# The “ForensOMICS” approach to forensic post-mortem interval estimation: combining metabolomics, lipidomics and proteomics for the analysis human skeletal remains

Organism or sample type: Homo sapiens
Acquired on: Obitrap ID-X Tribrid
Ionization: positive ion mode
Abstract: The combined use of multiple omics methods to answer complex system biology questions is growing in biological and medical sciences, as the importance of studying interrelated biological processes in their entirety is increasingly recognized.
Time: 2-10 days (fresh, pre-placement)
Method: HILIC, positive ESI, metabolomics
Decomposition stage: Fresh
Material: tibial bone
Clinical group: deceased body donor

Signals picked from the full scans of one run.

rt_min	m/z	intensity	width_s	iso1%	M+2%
3.87	309.1522	4.5e4	6	-	-
3.88	508.3240	1.5e5	15	-	-
3.88	370.2078	1.4e5	9	-	-
3.88	506.2592	7.3e4	6	-	-
3.88	145.1329	6.2e4	5	-	-
3.88	735.0202	5.4e4	5	-	-
3.88	625.7266	4.7e4	6	-	-
3.88	270.1438	4.2e4	6	-	-
3.88	222.1592	4.1e4	3	-	-
3.89	113.1068	1.3e5	6	-	-
3.89	201.1226	5.5e4	7	-	-
3.89	142.0969	4.9e4	5	-	-
3.89	539.7165	4.9e4	15	-	-
3.90	244.1282	5.6e4	7	-	-
3.91	709.4429	1.6e5	8	-	-
3.91	125.1068	1.3e5	6	-	-
3.91	444.2441	4.3e4	7	-	-
3.91	185.0913	4.3e4	9	-	-
3.91	411.2229	4.2e4	12	-	-
3.91	754.4723	4.1e4	12	-	-
3.91	624.9552	4.1e4	13	-	-
3.91	112.0613	4.1e4	5	-	-
3.92	172.1074	2.6e5	5	-	-
3.92	400.1899	6.2e4	6	-	-
3.92	209.0912	5.5e4	6	-	-
3.92	182.0917	5.0e4	5	-	-
3.94	183.0757	8.4e4	5	-	-
3.95	174.0866	3.1e5	4	-	-
3.95	327.1651	2.6e5	4	13	-
3.95	366.1742	2.4e5	4	11	-
3.95	948.7159	2.2e5	16	-	-
3.95	392.1899	2.2e5	7	17	-
3.95	146.1169	1.7e5	5	-	-
3.95	772.6116	1.6e5	13	-	-
3.95	721.5044	1.6e5	6	-	-
3.95	709.9447	1.2e5	19	-	-
3.95	705.0097	1.2e5	8	-	-
3.95	200.1022	1.0e5	5	-	-
3.95	344.1919	9.4e4	6	-	-
3.95	880.6126	8.7e4	3	-	-
3.95	191.9708	8.0e4	6	-	-
3.95	740.4614	7.9e4	7	-	-
3.95	457.2395	7.3e4	5	-	-
3.95	902.6258	7.2e4	6	-	-
3.95	437.2347	6.6e4	3	-	-
3.95	804.4862	6.6e4	10	-	-
3.95	492.3759	6.3e4	8	-	-
3.95	453.7840	6.3e4	3	-	-
3.95	251.0993	6.2e4	5	-	-
3.95	300.1906	5.9e4	5	-	-
3.95	666.1286	5.8e4	3	-	-
3.95	385.3780	5.6e4	5	-	-
3.95	732.4582	5.5e4	6	-	-
3.95	274.2730	5.4e4	7	-	-
3.95	378.1761	5.4e4	5	-	-
3.95	822.5708	5.2e4	16	-	-
3.95	256.1281	5.1e4	6	-	-
3.95	640.7363	5.1e4	5	-	-
3.95	418.2053	5.0e4	4	-	-
3.95	567.6939	4.8e4	17	-	-
3.95	229.1174	4.8e4	9	-	-
3.95	525.2863	4.6e4	6	-	-
3.95	483.4070	4.4e4	21	-	-
3.95	158.1533	4.4e4	13	-	-
3.95	244.1533	4.3e4	6	-	-
3.95	584.4712	4.3e4	21	-	-
3.95	481.2607	4.3e4	6	-	-
3.95	597.5112	4.2e4	4	-	-
3.95	155.0809	4.1e4	15	-	-
3.96	140.0522	9.8e4	4	-	-
3.96	349.1823	9.7e4	2	-	-
3.96	396.2231	8.9e4	5	-	-
3.96	305.1559	8.6e4	8	-	-
3.96	228.1333	8.2e4	5	-	-
3.96	393.2089	7.1e4	4	-	-
3.96	201.1589	4.8e4	5	-	-
3.96	651.7879	4.0e4	12	-	-
3.96	436.2156	4.0e4	5	-	-
3.97	159.0758	1.5e5	5	-	-
3.97	185.1389	1.3e5	5	-	-
3.97	298.1386	4.7e4	5	-	-
3.97	353.1810	4.6e4	10	-	-
3.98	250.1153	4.7e4	6	-	-
3.98	365.1427	4.6e4	3	-	-
3.98	113.0704	4.3e4	5	-	-
4.00	266.1101	1.2e5	6	-	-
4.00	102.1050	8.3e4	2	-	-
4.01	226.1177	1.1e5	11	-	-
4.01	923.6357	4.9e4	7	-	-
4.01	546.3511	4.9e4	6	-	-
4.04	103.0991	1.2e5	5	-	-
4.04	757.0338	5.3e4	5	-	-
4.04	494.3179	5.3e4	9	-	-
4.05	814.5734	1.4e5	19	-	-
4.05	749.0355	1.0e5	5	-	-
4.05	764.5462	8.8e4	5	72	-
4.05	833.6358	6.3e4	16	-	-
4.05	611.3859	6.1e4	6	-	-
4.05	685.5632	5.7e4	9	-	-
4.05	489.8145	5.0e4	3	-	-
4.05	526.3753	4.9e4	6	-	-
4.05	946.1502	4.8e4	18	-	-
4.05	887.6058	4.6e4	3	99	-
4.05	519.0407	4.5e4	7	-	-
4.05	379.2483	4.5e4	3	-	-
4.05	282.1187	4.5e4	5	-	-
4.05	892.5382	4.2e4	7	-	-
4.06	523.6680	4.3e4	20	-	-
4.08	555.3118	6.1e4	8	-	-
4.09	141.1129	5.0e4	6	-	-
4.09	280.0959	4.7e4	4	-	-
4.11	128.0813	2.6e5	4	-	-
4.11	158.0242	1.7e5	5	-	-
4.11	114.0545	1.7e5	5	-	-
4.11	159.5347	4.8e4	4	-	-
4.11	249.1224	4.7e4	6	-	-
4.12	153.0629	2.0e5	5	-	-
4.12	161.1142	1.4e5	6	17	-
4.12	159.5384	1.2e5	3	-	-
4.12	160.6797	1.2e5	3	-	-
4.12	143.0809	1.2e5	5	-	-
4.12	268.0893	5.5e4	6	-	-
4.12	274.1389	5.0e4	5	-	-
4.12	665.7945	4.8e4	14	-	-
4.13	118.0857	2.6e5	6	-	-
4.13	537.6744	1.5e5	23	-	-
4.14	612.7593	9.5e4	4	-	-
4.14	636.7778	8.7e4	5	-	-
4.14	822.5523	5.6e4	5	-	-
4.14	864.0348	5.5e4	5	-	-
4.14	144.1127	5.0e4	5	-	-
4.14	950.7217	4.3e4	14	-	-
4.15	602.4406	1.6e5	17	-	-
4.15	173.4621	1.5e5	7	-	-
4.15	479.3080	9.4e4	8	-	-
4.15	544.3360	6.1e4	10	-	-
4.15	510.3539	6.0e4	5	-	-
4.15	466.3278	5.9e4	6	-	-
4.15	833.6355	5.3e4	7	-	-
4.15	322.1362	4.3e4	12	-	-
4.16	270.1438	2.7e5	5	-	-
4.16	593.0861	8.5e4	12	-	-
4.16	311.1701	5.2e4	6	-	-
4.17	292.1259	1.4e5	5	-	-
4.17	384.2236	4.6e4	5	-	-
4.18	173.4586	1.4e5	2	-	-
4.18	300.1542	7.6e4	13	-	-
4.18	150.0577	7.0e4	4	-	-
4.18	425.3100	4.9e4	29	-	-
4.18	424.2181	4.8e4	5	-	-
4.19	133.0312	9.3e4	5	-	-
4.19	113.1068	5.3e4	5	-	-
4.19	519.0403	5.0e4	14	-	-
4.19	441.2444	4.6e4	5	-	-
4.21	160.1325	1.2e5	5	-	-
4.23	139.0472	9.5e4	6	-	-
4.23	156.0761	7.2e4	6	-	-
4.23	158.1282	5.3e4	5	-	-
4.26	777.5410	3.0e5	4	-	-
4.26	665.4167	2.7e5	5	56	-
4.26	594.4431	2.6e5	7	-	-
4.26	792.5601	2.2e5	15	-	-
4.26	578.0764	2.0e5	3	-	-
4.26	483.3750	1.8e5	10	-	-
4.26	522.9991	1.6e5	5	-	-
4.26	567.0250	1.6e5	8	-	-
4.26	652.4090	1.5e5	24	-	-
4.26	727.0225	1.5e5	4	-	-
4.26	753.4688	1.5e5	13	-	-
4.26	478.9733	1.3e5	7	-	-
4.26	902.1231	1.2e5	3	63	-
4.26	636.4430	1.2e5	4	80	-
4.26	822.0693	1.1e5	8	81	-
4.26	722.5070	1.1e5	4	-	-
4.26	194.1168	1.0e5	48	-	-
4.26	842.0223	9.3e4	4	-	-
4.26	669.3217	9.1e4	5	-	-
4.26	800.5577	8.8e4	7	-	-
4.26	469.3594	8.8e4	6	-	-
4.26	555.8528	8.7e4	3	-	-
4.26	192.1375	8.5e4	12	-	-
4.26	565.3579	8.5e4	6	-	-
4.26	923.6350	8.5e4	6	45	-
4.26	572.9312	8.5e4	3	-	-
4.26	533.8401	8.1e4	4	-	-
4.26	582.3690	7.9e4	4	-	-
4.26	837.0864	7.8e4	3	-	-
4.26	622.4387	7.6e4	13	-	-
4.26	627.4341	7.3e4	4	-	-
4.26	312.1542	6.9e4	7	-	-
4.26	626.0607	6.8e4	6	64	-
4.26	611.3856	6.6e4	7	-	-
4.26	464.4294	6.5e4	17	-	-
4.26	945.6481	6.5e4	9	-	-
4.26	602.9422	6.4e4	9	-	-
4.26	650.3930	6.4e4	5	-	-
4.26	697.4384	6.3e4	4	-	-
4.26	784.4875	6.1e4	6	-	-
4.26	757.0327	5.9e4	5	-	-
4.26	356.1917	5.9e4	4	-	-
4.26	467.8014	5.8e4	3	-	-
4.26	540.4450	5.7e4	7	-	-
4.26	776.4828	5.7e4	5	-	-
4.26	595.5856	5.7e4	4	-	-
4.26	378.1741	5.3e4	4	-	-
4.26	888.1078	5.2e4	3	54	-
4.26	639.4712	5.1e4	6	-	-
4.26	553.4847	5.0e4	4	-	-
4.26	489.8145	4.9e4	8	-	-
4.26	694.4192	4.9e4	6	-	-
4.26	760.4599	4.9e4	10	-	-
4.26	261.1298	4.5e4	14	-	-
4.26	885.5467	4.3e4	7	-	-
4.26	375.3463	4.2e4	14	-	-
4.27	239.1480	2.6e5	24	-	-
4.27	548.7255	2.3e5	5	-	-
4.27	563.0664	2.1e5	5	27	-
4.27	508.3743	2.0e5	6	-	-
4.27	124.0863	1.9e5	5	-	-
4.27	690.4923	1.8e5	9	-	-
4.27	816.6375	1.6e5	14	-	-
4.27	592.4170	1.6e5	4	-	-
4.27	687.9309	1.5e5	4	56	-
4.27	721.5041	1.3e5	5	-	-
4.27	482.4036	1.3e5	10	-	-
4.27	570.4553	9.4e4	13	-	-
4.27	554.0571	9.0e4	6	101	-
4.27	493.9834	9.0e4	10	-	-
4.27	596.3755	9.0e4	9	-	-
4.27	536.4014	7.8e4	10	-	-
4.27	880.6123	7.5e4	5	-	-
4.27	351.1628	7.3e4	4	-	-
4.27	622.3933	7.2e4	5	-	-
4.27	598.0829	7.1e4	3	-	-
4.27	567.6936	6.7e4	5	-	-
4.27	865.5935	6.4e4	7	-	-
4.27	408.3673	6.2e4	8	-	-
4.27	329.1807	4.8e4	7	-	-
4.27	779.0459	4.7e4	4	-	-
4.27	385.3780	4.5e4	5	-	-
4.27	597.0449	4.4e4	10	-	-
4.27	906.6957	4.2e4	3	-	-
4.28	599.8796	8.2e4	9	-	-
4.28	508.9927	5.9e4	4	-	-
4.30	173.4599	2.3e5	3	-	-
4.30	158.0917	5.9e4	4	-	-
4.30	509.3777	5.6e4	7	-	-
4.30	583.7420	4.7e4	19	-	-
4.30	680.8038	4.3e4	11	-	-
4.33	596.7103	7.2e4	22	-	-
4.34	518.3195	1.2e5	8	40	-
4.35	128.1065	1.7e5	5	-	-
4.36	137.0453	5.7e4	6	-	-
4.38	201.1590	7.4e4	6	-	-
4.38	762.5302	6.2e4	6	48	-
4.40	281.0670	7.4e4	5	-	-
4.41	343.0310	1.6e5	5	-	-
4.41	279.0689	1.4e5	5	-	-
4.41	132.1014	8.6e4	5	-	-
4.41	345.0287	8.3e4	5	-	-
4.41	115.0749	8.1e4	5	-	-
4.41	278.0611	8.0e4	5	-	-
4.41	280.0592	4.7e4	5	-	-
4.42	173.4619	2.4e5	2	-	-
4.42	651.4540	8.2e4	5	-	-
4.42	307.1366	6.9e4	6	-	-
4.42	328.2654	6.1e4	4	-	-
4.42	666.1287	5.7e4	19	-	-
4.42	192.1588	4.4e4	3	-	-
4.42	414.3205	4.3e4	21	-	-
4.42	162.0081	4.3e4	6	-	-
4.43	221.0161	1.3e5	6	-	-
4.43	405.0626	1.0e5	5	-	-
4.43	371.1920	8.3e4	9	-	-
4.43	471.0219	7.6e4	6	-	-
4.43	433.0938	5.7e4	5	-	-
4.43	489.1562	4.4e4	5	-	-
4.44	223.0141	5.6e4	5	-	-
4.45	482.0193	2.8e5	6	-	-
4.45	267.0036	2.5e5	5	-	-
4.45	484.0170	1.7e5	6	-	-
4.45	239.0327	1.6e5	6	-	-
4.45	469.0240	1.4e5	5	-	-
4.45	200.1023	1.3e5	6	-	-
4.45	183.0757	1.2e5	6	-	-
4.45	269.0015	9.9e4	6	-	-
4.45	668.9811	7.6e4	6	-	-
4.45	644.4067	7.4e4	2	-	-
4.45	300.0366	6.4e4	5	-	-
4.45	407.0602	6.3e4	5	-	-
4.45	469.8612	6.0e4	13	-	-
4.45	539.7165	5.7e4	9	-	-
4.45	345.2305	5.6e4	31	-	-
4.45	422.0519	5.6e4	5	-	-
4.45	268.1283	4.6e4	9	-	-
4.45	103.9551	4.5e4	7	-	-
4.45	375.3462	4.4e4	14	-	-
4.46	173.4583	1.3e5	5	-	-
4.46	563.7356	1.1e5	16	-	-
4.46	494.3214	9.1e4	9	-	-
4.46	184.9849	7.7e4	10	-	-
4.46	128.0813	6.4e4	5	-	-
4.46	103.0861	4.4e4	8	-	-
4.46	456.2443	4.4e4	8	-	-
4.46	710.4942	4.3e4	3	-	-
4.46	186.2209	4.2e4	53	-	-
4.49	489.8147	5.1e4	2	-	-
4.49	342.2118	4.0e4	5	-	-
4.50	293.1209	2.1e5	7	10	-
4.50	254.1125	1.5e5	6	-	-
4.51	438.2968	1.2e5	8	-	-
4.52	271.1390	1.2e5	8	-	-
4.53	203.1382	1.4e5	5	-	-
4.53	329.1919	7.2e4	6	-	-
4.53	143.0809	7.0e4	6	-	-
4.53	197.0913	6.2e4	7	-	-
4.53	885.5475	5.0e4	5	-	-
4.53	910.1216	4.7e4	4	-	-
4.53	640.7363	4.0e4	27	-	-
4.54	329.1808	7.2e4	4	-	-
4.54	713.0072	6.9e4	8	-	-
4.54	261.1298	5.6e4	7	-	-
4.54	627.1002	4.9e4	6	-	-
4.54	351.1630	4.8e4	8	-	-
4.55	302.1950	5.7e4	4	-	-
4.55	380.3363	4.5e4	8	-	-
4.56	482.3592	2.4e5	6	20	-
4.56	173.4604	1.8e5	5	-	-
4.56	581.7005	1.5e5	5	-	-
4.56	705.0094	1.3e5	5	-	-
4.56	539.0478	1.2e5	36	-	-
4.56	555.8534	1.1e5	2	-	-
4.56	877.6623	1.0e5	5	-	-
4.56	182.0893	9.9e4	5	-	-
4.56	181.1440	9.3e4	5	-	-
4.56	424.3623	7.7e4	16	-	-
4.56	946.1496	7.1e4	4	-	-
4.56	578.7452	6.9e4	5	-	-
4.56	626.3950	6.4e4	5	-	-
4.56	863.5336	6.1e4	21	-	-
4.56	657.5322	5.8e4	5	-	-
4.56	525.0414	5.5e4	2	-	-
4.56	117.1381	5.1e4	4	-	-
4.56	602.9420	5.0e4	14	-	-
4.56	580.9293	5.0e4	19	-	-
4.56	528.9056	4.8e4	5	-	-
4.56	651.7877	4.7e4	15	-	-
4.56	611.7202	4.7e4	9	-	-
4.56	284.2057	4.6e4	11	-	-
4.56	201.1589	4.3e4	5	-	-
4.56	350.3256	4.1e4	5	-	-
4.56	312.1543	4.0e4	6	-	-
4.56	741.4648	4.0e4	5	-	-
4.58	187.1256	6.4e4	27	-	-
4.59	778.0434	2.0e5	12	-	-
4.59	857.5960	1.8e5	6	-	-
4.59	814.5733	1.8e5	4	-	-
4.59	195.1596	1.6e5	5	-	-
4.59	836.5863	1.6e5	3	-	-
4.59	775.9836	1.3e5	5	-	-
4.59	607.0931	1.3e5	6	109	-
4.59	528.4043	1.2e5	38	-	-
4.59	583.4084	1.2e5	2	-	-
4.59	749.0355	1.1e5	6	-	-
4.59	483.8769	1.1e5	3	-	-
4.59	506.3911	1.1e5	6	-	-
4.59	616.9577	9.6e4	6	-	-
4.59	700.5544	9.2e4	6	-	-
4.59	508.9926	9.0e4	3	-	-
4.59	844.5831	8.7e4	2	-	-
4.59	534.3852	8.5e4	5	-	-
4.59	622.3938	7.8e4	8	-	-
4.59	815.0744	7.7e4	5	-	-
4.59	729.5896	6.6e4	6	-	-
4.59	249.1225	6.5e4	6	-	-
4.59	519.0407	5.1e4	11	-	-
4.59	400.2182	4.9e4	14	-	-
4.59	538.6773	4.5e4	6	-	-
4.59	700.4248	4.2e4	7	-	-
4.59	280.0957	4.1e4	75	-	-
4.59	281.1209	4.1e4	5	-	-
4.60	797.4945	1.3e5	6	-	-
4.60	861.6671	9.9e4	15	-	-
4.60	644.4069	5.8e4	25	-	-
4.60	397.2072	4.7e4	12	-	-
4.63	144.1125	9.1e4	6	-	-
4.64	244.1283	5.3e4	7	-	-
4.64	266.1102	4.5e4	7	-	-
4.64	422.2004	4.1e4	9	-	-
4.64	189.1225	4.1e4	7	-	-
4.67	173.4622	1.1e5	5	-	-
4.68	159.0758	5.0e4	6	-	-
4.68	181.0576	4.9e4	8	-	-
4.69	379.2483	4.7e4	9	-	-
4.69	158.1169	4.5e4	6	-	-
4.70	325.2321	2.9e5	9	21	-
4.70	170.1281	2.5e5	5	-	-
4.70	238.0789	2.4e5	5	12	-
4.70	283.1741	2.2e5	61	-	-
4.70	879.6091	1.6e5	5	70	-
